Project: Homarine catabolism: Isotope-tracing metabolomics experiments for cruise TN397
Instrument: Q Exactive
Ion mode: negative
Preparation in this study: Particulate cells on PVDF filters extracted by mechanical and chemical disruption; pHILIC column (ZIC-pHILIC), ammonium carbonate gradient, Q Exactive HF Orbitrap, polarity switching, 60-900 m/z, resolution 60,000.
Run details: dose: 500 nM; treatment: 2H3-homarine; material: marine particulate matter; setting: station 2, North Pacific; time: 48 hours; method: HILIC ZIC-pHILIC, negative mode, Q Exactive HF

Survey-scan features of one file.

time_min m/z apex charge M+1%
1.55 319.140 3.8e5 - -
1.55 159.102 9.9e4 - -
1.55 114.935 7.9e4 - -
1.55 336.860 6.5e4 - -
1.55 283.637 6.2e4 - -
1.57 61.017 5.6e5 - -
1.57 141.001 1.7e5 - -
1.57 277.156 1.4e5 - -
1.57 173.023 1.1e5 - -
1.57 375.167 9.8e4 - -
1.58 215.074 2.2e5 - -
1.58 179.034 2.1e5 - -
1.58 210.059 1.2e5 - -
1.58 163.076 1.2e5 - -
1.58 212.236 9.6e4 - -
1.58 479.791 7.1e4 - -
1.60 147.067 6.1e5 - -
1.60 150.067 5.8e5 - -
1.60 108.056 4.9e5 - -
1.60 186.078 4.8e5 - -
1.60 175.062 4.5e5 - -
1.60 149.046 4.1e5 - -
1.60 177.078 3.8e5 - -
1.60 173.083 3.6e5 - -
1.60 148.062 3.5e5 - -
1.60 93.008 3.5e5 - -
1.60 162.067 3.3e5 - -
1.60 121.040 3.3e5 - -
1.60 135.067 3.2e5 - -
1.60 161.046 3.2e5 - -
1.60 144.056 3.2e5 - -
1.60 89.013 3.1e5 - -
1.60 133.040 3.0e5 - -
1.60 198.078 3.0e5 - -
1.60 243.172 2.9e5 - -
1.60 119.024 2.9e5 - -
1.60 137.035 2.8e5 - -
1.60 116.024 2.8e5 - -
1.60 162.078 2.8e5 - -
1.60 189.078 2.6e5 - -
1.60 160.051 2.5e5 - -
1.60 146.035 2.4e5 - -
1.60 119.060 2.4e5 - -
1.60 161.083 2.3e5 - -
1.60 190.073 2.3e5 - -
1.60 173.046 2.2e5 - -
1.60 110.043 2.2e5 - -
1.60 202.073 1.9e5 - -
1.60 200.094 1.9e5 - -
1.60 160.062 1.9e5 - -
1.60 165.078 1.9e5 - -
1.60 117.019 1.9e5 - -
1.60 164.046 1.8e5 - -
1.60 152.046 1.8e5 - -
1.60 123.019 1.7e5 - -
1.60 158.047 1.7e5 - -
1.60 216.089 1.7e5 - -
1.60 146.046 1.6e5 - -
1.60 149.083 1.5e5 - -
1.60 188.057 1.5e5 - -
1.60 174.067 1.5e5 - -
1.60 137.046 1.5e5 - -
1.60 151.062 1.4e5 - -
1.60 225.089 1.4e5 - -
1.60 110.024 1.4e5 - -
1.60 204.089 1.4e5 - -
1.60 93.020 1.4e5 - -
1.60 143.035 1.3e5 - -
1.60 158.072 1.3e5 - -
1.60 218.105 1.2e5 - -
1.60 147.030 1.2e5 - -
1.60 183.067 1.2e5 - -
1.60 156.056 1.2e5 - -
1.60 138.030 1.1e5 - -
1.60 211.912 1.1e5 - -
1.60 155.036 1.0e5 - -
1.60 199.074 9.9e4 - -
1.60 112.014 9.4e4 - -
1.60 112.039 8.8e4 - -
1.60 237.089 8.7e4 - -
1.60 150.030 8.2e4 - -
1.60 117.045 8.1e4 - -
1.60 141.091 7.6e4 - -
1.60 228.070 7.6e4 - -
1.60 96.019 7.5e4 - -
1.60 196.063 7.4e4 - -
1.60 170.047 6.9e4 - -
1.60 123.577 6.5e4 - -
1.62 159.067 4.3e5 1 11
1.62 146.072 3.0e5 - -
1.62 174.078 1.5e5 - -
1.62 79.029 1.4e5 - -
1.62 188.094 1.3e5 - -
1.62 185.118 9.6e4 - -
1.62 93.045 9.4e4 - -
1.62 210.078 8.5e4 - -
1.62 109.051 8.3e4 - -
1.62 216.966 7.0e4 - -
1.62 193.014 6.4e4 - -
1.62 126.030 6.0e4 - -
1.63 214.969 1.7e5 - -
1.63 165.019 1.3e5 - -
1.63 68.024 1.0e5 - -
1.63 144.975 8.1e4 - -
1.65 336.328 6.9e4 - -
1.66 129.091 4.1e5 - -
1.66 100.985 1.9e5 - -
1.66 159.007 1.7e5 - -
1.66 201.149 1.7e5 - -
1.66 91.039 5.1e4 - -
1.68 242.176 4.1e5 1 15
1.68 197.082 3.1e5 - -
1.69 151.039 1.1e5 - -
1.69 263.140 8.4e4 - -
1.69 61.037 7.3e4 - -
1.69 289.145 6.5e4 - -
1.71 185.027 2.0e5 - -
1.71 261.128 1.3e5 - -
1.71 89.042 1.3e5 - -
1.71 214.081 1.1e5 - -
1.71 72.992 7.3e4 - -
1.72 61.017 6.0e5 - -
1.72 171.102 4.3e5 - -
1.72 145.086 1.6e5 - -
1.72 173.118 7.2e4 - -
1.72 97.010 6.9e4 - -
1.74 82.960 8.3e4 - -
1.74 147.084 7.3e4 - -
1.74 113.060 5.4e4 - -
1.74 116.034 5.3e4 - -
1.75 229.156 2.5e5 - -
1.75 112.985 2.3e5 - -
1.75 213.964 9.1e4 - -
1.75 119.049 8.2e4 - -
1.75 213.041 6.1e4 - -
1.75 153.091 6.1e4 - -
1.77 227.092 1.3e5 - -
1.77 119.035 8.2e4 - -
1.77 127.076 5.7e4 - -
1.78 300.182 2.4e5 - -
1.78 179.034 1.4e5 - -
1.78 142.040 7.4e4 - -
1.78 239.140 7.3e4 - -
1.80 196.010 1.0e5 - -
1.80 163.076 5.3e4 - -
1.80 199.170 4.9e4 - -
1.81 160.084 8.3e4 - -
1.81 125.060 7.2e4 - -
1.81 238.128 5.5e4 - -
1.83 255.088 5.1e5 1 12
1.83 61.027 8.8e4 - -
1.83 300.193 8.5e4 - -
1.83 187.133 8.2e4 - -
1.83 228.161 6.7e4 - -
1.83 139.003 5.6e4 - -
1.83 222.970 5.4e4 - -
1.83 136.891 4.8e4 - -
1.85 224.985 3.2e5 - -
1.85 199.007 1.7e5 - -
1.85 248.766 7.4e4 - -
1.85 249.178 4.8e4 - -
1.86 183.102 1.5e5 - -
1.86 143.071 4.5e4 - -
1.88 149.060 6.2e5 1 14
1.88 137.024 3.8e5 - -
1.88 129.055 2.6e5 - -
1.88 169.014 5.2e4 - -
1.88 247.112 4.5e4 - -
1.89 123.067 2.3e5 - -
1.89 180.033 1.7e5 - -
1.89 148.062 1.5e5 - -
1.89 135.030 1.4e5 - -
1.89 68.024 8.4e4 - -
1.89 126.030 8.2e4 - -
1.89 119.035 7.6e4 - -
1.89 100.003 6.3e4 - -
1.89 97.963 5.4e4 - -
1.91 61.003 1.0e5 - -
1.91 107.049 7.1e4 - -
1.91 199.098 6.6e4 - -
1.91 176.057 5.0e4 - -
1.91 90.970 4.8e4 - -
1.92 100.985 2.1e5 - -
1.92 163.039 1.1e5 - -
1.92 305.125 7.9e4 - -
1.92 243.100 5.8e4 - -
1.92 191.057 4.4e4 - -
1.94 138.019 1.6e5 - -
1.94 165.019 1.2e5 - -
1.94 97.009 8.3e4 - -
1.94 235.121 7.9e4 - -
1.94 101.023 6.9e4 - -
1.94 121.059 6.8e4 - -
1.94 117.091 6.0e4 - -
1.94 99.008 4.9e4 - -
1.95 117.019 8.7e4 - -
1.95 215.140 6.6e4 - -
1.95 96.044 5.5e4 - -
1.97 61.037 9.7e4 - -
1.97 241.072 5.8e4 - -
1.98 196.063 1.0e5 - -
1.98 204.089 8.9e4 - -
1.98 142.040 7.4e4 - -
1.98 176.082 6.9e4 - -
1.98 227.105 5.6e4 - -
1.98 223.074 5.1e4 - -
2.00 169.051 7.5e4 - -
2.00 113.060 5.7e4 - -
2.01 131.070 3.4e5 - -
2.01 154.087 1.3e5 - -
2.01 245.103 9.7e4 - -
2.01 213.044 9.2e4 - -
2.03 139.003 9.9e4 - -
2.03 134.059 8.6e4 - -
2.03 155.071 7.5e4 - -
2.03 206.033 7.2e4 - -
2.03 139.076 5.0e4 - -
2.04 117.019 8.8e4 - -
2.04 178.073 5.0e4 - -
2.06 61.017 3.7e5 - -
2.06 141.019 7.4e4 - -
2.06 112.014 7.3e4 - -
2.07 173.118 2.5e5 - -
2.07 227.140 8.5e4 - -
2.07 83.043 5.5e4 - -
2.07 255.101 5.2e4 - -
2.09 109.065 5.1e4 - -
2.10 105.055 8.6e4 - -
2.10 61.010 6.0e4 - -
2.12 193.108 2.1e5 - -
2.12 169.086 6.0e4 - -
2.12 90.970 4.6e4 - -
2.12 167.035 4.4e4 - -
2.13 115.039 2.5e5 - -
2.13 293.151 7.2e4 - -
2.16 117.020 1.3e5 - -
2.16 185.082 1.2e5 - -
2.16 175.002 1.1e5 - -
2.16 215.118 6.8e4 - -
2.16 91.039 6.4e4 - -
2.16 158.035 6.4e4 - -
2.16 144.976 5.2e4 - -
2.18 133.991 1.4e5 - -
2.18 203.093 8.2e4 - -
2.19 132.048 4.5e5 - -
2.19 162.902 1.8e5 - -
2.19 114.935 7.8e4 - -
2.19 241.073 6.1e4 - -
2.21 180.015 4.2e5 - -
2.21 283.119 1.4e5 - -
2.21 164.899 9.7e4 - -
2.21 261.135 7.8e4 - -
2.21 187.073 6.9e4 - -
2.21 189.089 5.6e4 - -
2.21 159.030 5.3e4 - -
2.22 93.000 2.6e5 - -
2.22 74.990 2.2e5 - -
2.22 93.018 1.2e5 - -
2.22 235.109 9.3e4 - -
2.22 91.956 5.0e4 - -
2.24 61.002 1.9e5 - -
2.24 92.021 1.9e5 - -
2.24 201.077 1.5e5 - -
2.24 225.161 1.4e5 - -
2.24 343.199 8.2e4 - -
2.24 200.058 5.3e4 - -
2.24 97.065 5.0e4 - -
2.24 108.032 5.0e4 - -
2.24 83.043 4.8e4 - -
2.25 201.124 4.5e5 - -
2.25 231.135 2.1e5 - -
2.25 143.071 1.9e5 - -
2.25 199.061 1.7e5 - -
2.25 213.089 1.2e5 - -
2.25 113.023 8.8e4 - -
2.25 197.083 8.3e4 - -
2.25 106.097 6.3e4 - -
2.25 131.071 6.2e4 - -
2.25 147.056 6.2e4 - -
2.25 122.024 6.1e4 - -
2.25 227.129 5.2e4 - -
2.25 215.093 5.0e4 - -
2.27 265.130 4.3e5 - -
2.27 187.061 3.8e5 - -
2.27 173.045 2.7e5 - -
2.27 159.102 2.6e5 - -
2.27 208.110 2.1e5 2 36
2.27 199.025 1.4e5 - -
2.27 99.044 1.2e5 - -
2.27 166.062 1.0e5 - -
2.27 110.024 8.0e4 - -
2.27 221.093 7.6e4 - -
2.27 117.045 7.0e4 - -
2.27 265.121 6.5e4 - -
2.27 170.047 5.7e4 - -
2.27 187.098 5.7e4 - -
2.27 141.055 5.1e4 - -
2.27 97.028 5.1e4 - -
2.27 302.173 4.9e4 - -
2.27 113.060 4.5e4 - -
2.28 76.987 5.0e5 - -
2.28 107.024 4.9e5 - -
2.28 69.008 3.9e5 - -
2.28 108.019 3.6e5 - -
2.28 186.078 3.5e5 - -
2.28 172.062 3.5e5 - -
2.28 135.067 3.2e5 - -
2.28 187.108 2.9e5 - -
2.28 84.019 2.7e5 - -
2.28 125.035 2.7e5 - -
2.28 129.055 2.5e5 - -
2.28 189.078 2.4e5 - -
2.28 104.024 2.0e5 - -
2.28 117.055 2.0e5 - -
2.28 111.008 1.9e5 - -
2.28 98.035 1.8e5 - -
2.28 138.030 1.8e5 - -
2.28 157.086 1.7e5 - -
2.28 165.996 1.6e5 - -
2.28 140.046 1.6e5 - -
2.28 94.004 1.6e5 - -
2.28 202.073 1.6e5 - -
2.28 76.003 1.5e5 - -
2.28 99.008 1.5e5 - -
2.28 112.051 1.5e5 - -
2.28 84.027 1.4e5 - -
2.28 179.057 1.4e5 - -
2.28 94.040 1.3e5 - -
2.28 164.046 1.2e5 - -
2.28 139.050 1.2e5 - -
2.28 112.039 1.1e5 - -
2.28 80.024 1.1e5 - -
2.28 85.040 9.9e4 - -
2.28 96.019 9.2e4 - -
2.28 128.034 8.5e4 - -
2.28 126.066 8.4e4 - -
2.28 129.030 8.4e4 - -
2.28 251.104 8.4e4 - -
2.28 99.055 7.9e4 - -
2.28 93.028 7.8e4 - -
2.28 228.089 7.6e4 - -
2.28 164.057 7.5e4 - -
2.28 193.073 7.2e4 - -
2.28 126.030 7.1e4 - -
2.28 93.020 7.0e4 - -
2.28 68.024 6.9e4 - -
2.28 96.044 6.8e4 - -
2.28 165.041 6.2e4 - -
2.28 230.105 6.1e4 - -
2.28 112.014 6.0e4 - -
2.28 132.019 5.9e4 - -
2.28 132.039 5.7e4 - -
2.28 205.073 5.6e4 - -
2.28 141.066 5.3e4 - -
2.28 115.014 5.2e4 - -
2.28 238.128 5.1e4 - -
2.28 172.070 4.9e4 - -
2.30 182.012 4.0e5 - -
2.30 186.113 1.9e5 - -
2.30 258.146 1.2e5 - -
2.30 61.010 5.9e4 - -
2.30 100.003 5.3e4 - -
2.30 97.963 5.2e4 - -
2.31 61.036 1.5e5 - -
2.31 289.094 1.3e5 - -
2.31 61.027 1.2e5 - -
2.31 217.119 1.2e5 - -
2.31 192.017 9.7e4 - -
2.33 85.028 4.7e5 - -
2.33 88.987 1.4e5 - -
2.33 136.939 8.4e4 - -
2.33 97.009 8.0e4 - -
2.36 308.048 1.5e5 - -
2.38 96.909 1.0e5 - -
2.39 196.923 7.2e4 - -
2.39 239.140 4.8e4 - -
2.42 102.055 1.9e5 - -
2.44 107.043 5.9e5 - -
2.44 122.035 3.7e5 - -
2.44 124.990 1.5e5 - -
2.44 160.062 1.2e5 - -
2.44 117.020 8.2e4 - -
2.44 171.138 5.5e4 - -
2.45 61.001 5.7e5 - -
2.45 90.970 7.8e4 - -
2.45 119.035 6.5e4 - -
2.45 293.176 6.3e4 - -
2.45 134.059 5.8e4 - -
2.45 80.024 4.9e4 - -
2.45 116.034 4.7e4 - -
2.48 174.937 6.7e4 - -
2.48 127.003 6.2e4 - -
2.51 61.037 8.2e4 - -
2.51 228.070 5.3e4 - -
2.53 131.044 5.2e4 - -
2.53 99.008 4.7e4 - -
2.56 122.035 3.3e5 - -
2.56 61.002 1.3e5 - -
2.56 134.046 7.5e4 - -
2.56 71.013 6.8e4 - -
